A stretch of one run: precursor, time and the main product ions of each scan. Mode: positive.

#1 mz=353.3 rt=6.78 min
ms2 <- data.frame(mz = c(97.1, 131.1, 203.0, 216.9, 284.4, 288.9, 297.3, 311.2, 331.3, 332.3, 351.2, 351.3, 353.1, 353.3),
  intensity = c(409, 509, 327, 345, 300, 345, 345, 309, 999, 291, 436, 327, 436, 436))

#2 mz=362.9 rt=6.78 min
ms2 <- data.frame(mz = c(159.0, 161.0, 227.0, 246.9, 277.2, 361.2, 363.2, 363.3),
  intensity = c(999, 976, 818, 954, 840, 772, 863, 340))

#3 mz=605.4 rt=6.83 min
ms2 <- data.frame(mz = c(201.8, 202.1, 210.4, 249.2, 344.8, 435.9, 438.9, 447.9, 470.9, 568.2, 587.4, 602.5, 605.4, 605.5),
  intensity = c(200, 207, 330, 277, 207, 207, 184, 330, 238, 292, 254, 284, 999, 223))

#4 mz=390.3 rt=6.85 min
ms2 <- data.frame(mz = c(149.0, 191.1, 258.2, 261.1, 271.2, 279.2, 302.8, 337.5, 337.6, 343.4, 369.2, 382.7, 386.8, 390.3),
  intensity = c(74, 86, 65, 74, 65, 95, 65, 78, 82, 74, 121, 67, 76, 999))

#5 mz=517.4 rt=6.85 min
ms2 <- data.frame(mz = c(157.5, 168.9, 183.9, 187.0, 205.3, 226.9, 243.9, 294.9, 312.0, 342.5, 457.9, 471.8, 479.2, 517.4),
  intensity = c(167, 243, 162, 205, 157, 162, 281, 238, 140, 184, 151, 162, 178, 999))

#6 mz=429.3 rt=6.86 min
ms2 <- data.frame(mz = c(134.8, 156.3, 198.1, 227.0, 300.0, 385.2, 386.0, 387.3, 427.3, 427.7, 429.3, 429.4, 429.4, 429.5),
  intensity = c(82, 137, 178, 182, 242, 155, 114, 155, 278, 128, 999, 219, 141, 119))

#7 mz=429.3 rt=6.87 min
ms2 <- data.frame(mz = c(125.2, 159.0, 222.4, 226.9, 266.9, 268.3, 288.9, 297.0, 305.9, 426.3, 426.8, 427.2, 429.2, 429.3),
  intensity = c(86, 115, 105, 357, 148, 113, 102, 118, 113, 86, 148, 126, 99, 999))

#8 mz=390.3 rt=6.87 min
ms2 <- data.frame(mz = c(135.1, 186.7, 188.4, 188.5, 251.2, 296.1, 329.9, 388.3, 390.2, 390.3),
  intensity = c(127, 158, 173, 85, 138, 108, 196, 207, 115, 999))

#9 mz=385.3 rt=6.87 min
ms2 <- data.frame(mz = c(111.8, 163.1, 199.0, 211.1, 255.9, 300.3, 317.2, 329.8, 362.7, 365.9, 383.2, 383.3, 385.2, 385.3),
  intensity = c(132, 136, 109, 198, 117, 163, 155, 78, 152, 97, 117, 93, 431, 999))

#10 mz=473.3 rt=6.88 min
ms2 <- data.frame(mz = c(136.0, 181.9, 221.3, 226.9, 333.2, 336.9, 340.9, 361.2, 403.1, 404.9, 415.3, 456.6, 471.3, 473.3),
  intensity = c(264, 270, 352, 245, 201, 214, 220, 201, 333, 207, 251, 289, 314, 999))

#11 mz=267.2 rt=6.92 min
ms2 <- data.frame(mz = c(137.1, 146.6, 149.6, 176.1, 187.3, 197.0, 203.1, 224.1, 245.0, 264.0, 265.1, 267.1, 267.2, 267.2),
  intensity = c(165, 150, 249, 190, 117, 128, 201, 190, 157, 102, 117, 168, 183, 999))

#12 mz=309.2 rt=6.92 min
ms2 <- data.frame(mz = c(101.4, 153.0, 181.1, 253.5, 267.2, 302.3, 307.1, 307.2, 307.2, 309.1, 309.2, 309.2),
  intensity = c(448, 354, 448, 583, 458, 458, 448, 354, 333, 999, 500, 489))

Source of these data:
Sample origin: Homo sapiens
MS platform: maXis
Preparation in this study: Skin swabs extracted in 50% ethanol, analysed by LC-MS/MS on a Bruker maXis qTOF.
Material: facial skin swab
Time: day 1
Title: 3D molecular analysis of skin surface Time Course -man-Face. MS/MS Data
